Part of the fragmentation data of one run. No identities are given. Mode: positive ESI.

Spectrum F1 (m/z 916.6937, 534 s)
[89.0636 = 5, 133.0911 = 11, 177.1189 = 5, 309.2914 = 100, 310.2947 = 21, 311.2982 = 3, 353.3181 = 4, 899.6657 = 3, 916.6937 = 15]

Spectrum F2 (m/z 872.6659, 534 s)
[89.0639 = 3, 133.0914 = 10, 177.1191 = 5, 309.2913 = 100, 310.2948 = 23, 311.2984 = 3, 353.3195 = 4, 855.6373 = 4, 856.6426 = 2, 872.6655 = 16]

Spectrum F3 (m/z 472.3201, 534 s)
[89.0640 = 5, 133.0902 = 9, 196.0940 = 7, 218.1061 = 6, 309.2906 = 100, 310.2968 = 27, 469.3105 = 18, 469.5539 = 5, 469.8182 = 9, 472.3190 = 37]

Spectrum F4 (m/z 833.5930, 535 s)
[133.0909 = 1, 309.2910 = 4, 310.2945 = 4, 311.2979 = 1, 573.5099 = 1, 830.5654 = 1, 833.5927 = 100]

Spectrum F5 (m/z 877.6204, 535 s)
[133.0905 = 1, 309.2909 = 6, 310.2941 = 5, 311.2978 = 1, 873.5885 = 3, 873.6692 = 1, 874.5928 = 5, 875.5967 = 2, 877.6204 = 100]

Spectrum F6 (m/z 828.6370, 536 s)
[89.0636 = 3, 133.0910 = 9, 177.1187 = 4, 309.2909 = 100, 310.2943 = 21, 311.2975 = 3, 353.3187 = 3, 811.6089 = 3, 828.6367 = 11]

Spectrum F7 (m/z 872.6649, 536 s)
[89.0633 = 3, 133.0910 = 9, 177.1190 = 4, 309.2906 = 100, 310.2942 = 26, 311.2982 = 4, 353.3189 = 3, 855.6382 = 3, 872.6650 = 9]

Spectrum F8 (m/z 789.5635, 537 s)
[184.0806 = 1, 309.2905 = 4, 310.2942 = 3, 311.2972 = 1, 786.5369 = 1, 789.5638 = 100]

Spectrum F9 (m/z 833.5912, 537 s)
[309.2904 = 5, 310.2935 = 4, 311.2977 = 1, 573.5089 = 5, 574.5137 = 3, 575.5206 = 1, 829.5613 = 4, 830.5640 = 8, 831.5674 = 3, 833.5914 = 100]

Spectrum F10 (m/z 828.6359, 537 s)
[89.0637 = 3, 133.0900 = 8, 177.1185 = 3, 309.2906 = 100, 310.2938 = 25, 311.2982 = 3, 353.3192 = 3, 573.5103 = 7, 811.6063 = 3, 828.6349 = 8]

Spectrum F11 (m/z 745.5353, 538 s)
[309.2909 = 2, 310.2933 = 2, 311.2968 = 1, 601.5406 = 6, 602.5455 = 3, 603.5492 = 1, 742.5096 = 1, 745.5355 = 100]

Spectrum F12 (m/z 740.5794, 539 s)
[89.0634 = 3, 133.0902 = 6, 177.1187 = 3, 309.2903 = 100, 310.2940 = 21, 311.2968 = 3, 353.3186 = 2, 601.5416 = 25, 602.5450 = 9, 740.5812 = 5]

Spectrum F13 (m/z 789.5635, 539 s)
[184.0797 = 11, 185.0829 = 3, 186.0843 = 3, 309.2915 = 3, 310.2939 = 4, 311.3006 = 1, 785.5311 = 17, 786.5358 = 38, 787.5383 = 13, 789.5637 = 100]

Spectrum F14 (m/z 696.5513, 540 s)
[89.0636 = 2, 133.0907 = 5, 309.2902 = 100, 310.2939 = 24, 311.2974 = 3, 696.5519 = 2]

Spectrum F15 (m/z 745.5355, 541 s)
[263.2463 = 5, 265.2623 = 5, 339.3000 = 3, 601.5418 = 100, 602.5447 = 49, 603.5496 = 12, 741.5036 = 6, 742.5073 = 42, 743.5087 = 12, 745.5353 = 99]

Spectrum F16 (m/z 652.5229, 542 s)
[133.0920 = 3, 309.2902 = 100, 310.2938 = 22, 311.2964 = 3]

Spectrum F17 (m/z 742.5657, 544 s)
[263.2461 = 4, 265.2622 = 4, 306.2895 = 7, 309.2901 = 10, 337.2858 = 5, 339.3003 = 3, 599.5258 = 4, 601.5406 = 100, 602.5442 = 48, 603.5470 = 11]

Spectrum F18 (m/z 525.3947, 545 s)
[310.2949 = 1, 522.6168 = 18, 523.3557 = 1, 523.6207 = 6, 525.3952 = 100]

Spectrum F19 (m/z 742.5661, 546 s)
[263.2456 = 4, 265.2618 = 4, 306.2902 = 8, 308.3084 = 3, 337.2867 = 5, 339.3007 = 3, 599.5263 = 3, 601.5410 = 100, 602.5441 = 43, 603.5499 = 10]

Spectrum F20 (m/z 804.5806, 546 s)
[146.9867 = 60, 164.9984 = 5, 599.5244 = 22, 600.5261 = 10, 621.5075 = 53, 622.5090 = 26, 745.5062 = 50, 746.5079 = 26, 747.5123 = 5, 804.5804 = 100]

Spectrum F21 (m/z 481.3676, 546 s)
[337.2171 = 1, 481.3672 = 100]

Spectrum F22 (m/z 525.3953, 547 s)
[270.3280 = 2, 309.2895 = 3, 522.6166 = 100, 523.6199 = 48, 525.3962 = 95]

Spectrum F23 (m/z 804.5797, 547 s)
[86.0990 = 4, 146.9871 = 36, 184.0798 = 4, 599.5256 = 15, 600.5295 = 6, 621.5084 = 35, 622.5116 = 15, 745.5042 = 31, 746.5054 = 16, 804.5803 = 100]

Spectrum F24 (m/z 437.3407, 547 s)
[437.3415 = 100]

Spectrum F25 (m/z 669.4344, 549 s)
[309.2887 = 16, 310.2971 = 4, 311.3026 = 39, 312.3099 = 11, 339.3390 = 2, 479.2645 = 3, 575.5168 = 3, 667.4452 = 5, 669.4354 = 100]

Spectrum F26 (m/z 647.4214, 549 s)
[133.0884 = 2, 137.0645 = 2, 309.2898 = 10, 310.2921 = 3, 311.3057 = 33, 312.3072 = 9, 525.2997 = 1, 645.4062 = 2, 645.4699 = 3, 647.4212 = 100]

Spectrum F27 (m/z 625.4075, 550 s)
[311.3053 = 12, 393.9844 = 3, 456.0015 = 3, 476.0092 = 4, 478.0050 = 5, 540.0248 = 12, 558.0365 = 4, 622.0501 = 100, 623.0530 = 25, 625.4064 = 39]

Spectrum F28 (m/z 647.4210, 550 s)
[99.0481 = 2, 111.0496 = 2, 133.0893 = 3, 309.2903 = 21, 310.2898 = 5, 311.2622 = 2, 311.3054 = 39, 312.3029 = 7, 645.4111 = 3, 647.4207 = 100]

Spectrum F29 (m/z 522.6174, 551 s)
[270.3194 = 2, 309.2882 = 3, 311.3061 = 2, 522.6156 = 100]

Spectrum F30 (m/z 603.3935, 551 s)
[89.0629 = 1, 99.0461 = 1, 133.0913 = 1, 309.2896 = 6, 310.2942 = 1, 311.3059 = 25, 312.3080 = 8, 313.3113 = 1, 479.2625 = 1, 603.3932 = 100]

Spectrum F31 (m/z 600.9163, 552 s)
[89.0650 = 3, 99.0474 = 3, 133.0900 = 6, 177.1199 = 3, 309.2903 = 24, 310.2888 = 6, 311.3059 = 100, 312.3084 = 20, 391.2001 = 3, 527.3759 = 3]

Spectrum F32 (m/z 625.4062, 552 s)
[311.3062 = 5, 393.9836 = 3, 415.9874 = 2, 476.0099 = 3, 478.0060 = 5, 540.0245 = 12, 558.0377 = 6, 622.0504 = 100, 623.0546 = 25, 625.4067 = 6]

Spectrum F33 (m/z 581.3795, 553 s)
[133.0901 = 1, 137.0596 = 1, 309.2902 = 11, 310.2928 = 3, 311.3052 = 29, 312.3098 = 6, 313.3125 = 1, 391.2100 = 1, 579.3805 = 1, 581.3789 = 100]

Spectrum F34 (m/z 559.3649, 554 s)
[89.0638 = 1, 99.0469 = 1, 109.1039 = 1, 133.0884 = 1, 309.2882 = 2, 310.2888 = 1, 311.3056 = 25, 312.3091 = 5, 391.2094 = 1, 559.3650 = 100]

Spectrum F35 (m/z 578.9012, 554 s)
[95.0882 = 7, 109.1067 = 4, 133.0904 = 4, 305.1673 = 4, 309.2888 = 34, 310.2879 = 4, 311.3051 = 100, 312.3059 = 17, 331.1767 = 3, 337.2169 = 6]

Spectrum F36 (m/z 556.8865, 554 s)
[89.0638 = 4, 111.0489 = 2, 133.0899 = 6, 155.0797 = 3, 309.2862 = 8, 311.3043 = 100, 312.3083 = 27, 313.3184 = 3, 347.1869 = 3, 435.2306 = 2]

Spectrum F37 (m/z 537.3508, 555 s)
[95.0901 = 1, 99.0494 = 1, 309.2940 = 1, 311.3049 = 26, 312.3102 = 6, 313.3101 = 1, 337.2150 = 1, 347.1779 = 1, 435.2372 = 1, 537.3503 = 100]

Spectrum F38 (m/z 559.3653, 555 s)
[109.1042 = 2, 133.0901 = 3, 137.0647 = 1, 163.0788 = 2, 309.2901 = 19, 310.2896 = 4, 311.3055 = 47, 312.3074 = 11, 557.4230 = 5, 559.3653 = 100]

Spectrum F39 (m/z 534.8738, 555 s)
[89.0636 = 4, 184.0796 = 3, 309.2862 = 4, 311.2509 = 5, 311.3066 = 100, 312.3086 = 22, 337.2151 = 5, 349.1961 = 3]

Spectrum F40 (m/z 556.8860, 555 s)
[133.0888 = 5, 144.0865 = 3, 309.2897 = 20, 311.3045 = 100, 312.3100 = 24, 554.3618 = 4]

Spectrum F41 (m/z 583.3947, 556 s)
[144.0815 = 2, 309.2892 = 7, 311.3052 = 29, 312.3090 = 8, 502.3488 = 2, 580.3707 = 4, 581.3198 = 2, 581.3796 = 19, 581.8771 = 10, 583.3953 = 100]

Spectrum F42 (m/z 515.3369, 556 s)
[89.0620 = 2, 95.0879 = 2, 133.0898 = 2, 309.2906 = 3, 311.3051 = 33, 312.3097 = 10, 513.3885 = 3, 515.3359 = 100]

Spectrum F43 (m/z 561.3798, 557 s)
[144.0805 = 2, 166.0936 = 1, 309.2877 = 10, 310.2972 = 2, 311.3044 = 31, 312.3100 = 7, 421.2625 = 1, 559.3658 = 12, 559.8655 = 6, 561.3803 = 100]

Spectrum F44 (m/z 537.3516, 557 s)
[81.0728 = 2, 133.0893 = 4, 144.0853 = 4, 309.2881 = 16, 310.2938 = 5, 311.3048 = 100, 312.3074 = 18, 313.3119 = 3, 535.3394 = 3, 537.3522 = 54]

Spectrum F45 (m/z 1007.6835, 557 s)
[177.1175 = 2, 309.2879 = 6, 310.2907 = 2, 311.3052 = 10, 312.3092 = 4, 313.3083 = 1, 1003.7268 = 2, 1004.7411 = 1, 1005.6708 = 3, 1007.6832 = 100]

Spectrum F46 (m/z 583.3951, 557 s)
[309.2854 = 13, 311.3054 = 38, 312.3070 = 16, 502.3451 = 18, 580.3829 = 22, 580.8752 = 16, 581.3801 = 100, 581.8780 = 64]

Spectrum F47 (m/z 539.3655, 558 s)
[89.0638 = 2, 133.0909 = 2, 309.2893 = 3, 311.3045 = 30, 312.3090 = 9, 377.2325 = 2, 536.3375 = 2, 537.3489 = 8, 537.8510 = 4, 539.3661 = 100]

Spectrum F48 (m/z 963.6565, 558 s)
[133.0908 = 2, 184.0792 = 2, 309.2895 = 7, 310.2915 = 2, 311.3044 = 13, 312.3082 = 5, 573.5065 = 1, 960.7146 = 1, 961.6317 = 4, 963.6552 = 100]

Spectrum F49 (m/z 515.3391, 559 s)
[309.2888 = 13, 311.3045 = 100, 312.3094 = 26, 333.2019 = 4, 421.2533 = 6, 469.3196 = 5, 513.3604 = 4, 515.3399 = 16]

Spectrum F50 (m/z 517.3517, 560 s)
[89.0635 = 1, 184.0784 = 2, 309.2932 = 3, 311.3054 = 32, 312.3073 = 9, 479.2780 = 1, 514.8521 = 2, 515.3328 = 4, 515.8389 = 2, 517.3534 = 100]

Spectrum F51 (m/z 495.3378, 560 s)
[309.2859 = 3, 311.3009 = 35, 312.3062 = 7, 313.3071 = 3, 492.5683 = 5, 493.3262 = 7, 495.3381 = 100]

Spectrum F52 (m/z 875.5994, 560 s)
[184.0791 = 4, 283.0289 = 2, 309.2900 = 3, 311.3031 = 4, 312.3094 = 2, 502.3450 = 1, 573.5085 = 1, 599.5236 = 3, 873.5825 = 4, 875.5984 = 100]

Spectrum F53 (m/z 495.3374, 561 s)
[311.3055 = 25, 312.3071 = 5, 492.5664 = 15, 493.5704 = 4, 495.3395 = 100]

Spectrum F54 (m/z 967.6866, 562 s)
[133.0917 = 3, 309.2889 = 10, 310.2978 = 4, 311.3054 = 7, 312.3090 = 6, 963.6510 = 20, 964.1141 = 3, 964.6595 = 22, 965.6641 = 18, 967.6905 = 100]

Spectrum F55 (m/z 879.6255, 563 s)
[133.0905 = 1, 283.0276 = 4, 309.2881 = 3, 311.3049 = 5, 312.3064 = 3, 599.5228 = 2, 875.5970 = 1, 876.5919 = 1, 877.6075 = 2, 879.6299 = 100]

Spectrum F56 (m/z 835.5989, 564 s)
[239.2446 = 3, 309.2897 = 2, 311.3017 = 3, 312.3058 = 4, 573.5062 = 45, 574.5082 = 18, 575.5197 = 8, 576.5238 = 3, 833.5802 = 2, 835.6021 = 100]

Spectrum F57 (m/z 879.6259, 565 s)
[184.0809 = 8, 283.0272 = 35, 309.2879 = 9, 599.5257 = 11, 600.5239 = 7, 875.5978 = 12, 876.0668 = 7, 876.5969 = 22, 877.6125 = 15, 879.6313 = 100]

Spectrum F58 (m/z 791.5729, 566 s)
[146.9875 = 2, 184.0786 = 17, 309.2892 = 2, 311.3059 = 2, 312.3070 = 3, 782.5995 = 2, 787.9946 = 2, 788.5047 = 2, 789.5602 = 3, 791.5742 = 100]

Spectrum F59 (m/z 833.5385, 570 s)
[121.1036 = 3, 123.1205 = 2, 184.0772 = 5, 239.2457 = 5, 261.2313 = 3, 573.5054 = 100, 574.5081 = 42, 575.5193 = 26, 576.5272 = 9, 831.5382 = 5]

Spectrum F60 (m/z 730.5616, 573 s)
[184.0787 = 74, 185.0811 = 8, 239.2429 = 5, 263.2420 = 7, 575.5209 = 100, 576.5256 = 33, 577.5295 = 7, 603.5499 = 25, 605.5604 = 5, 730.5557 = 9]

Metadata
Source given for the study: food metagenome
MS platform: maXis
Study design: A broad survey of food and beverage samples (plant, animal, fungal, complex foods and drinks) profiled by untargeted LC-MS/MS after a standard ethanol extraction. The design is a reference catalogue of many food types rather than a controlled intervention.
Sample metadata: material: Pepper_hot_chili_raw; extract: ethanol-water (19:1); setting: solid material, frozen; food category: food_source_plant; method: C18 reverse phase UHPLC, ESI positive, Bruker maXis impact HD
Study: GFOP - Food - Beverage - Data set 1
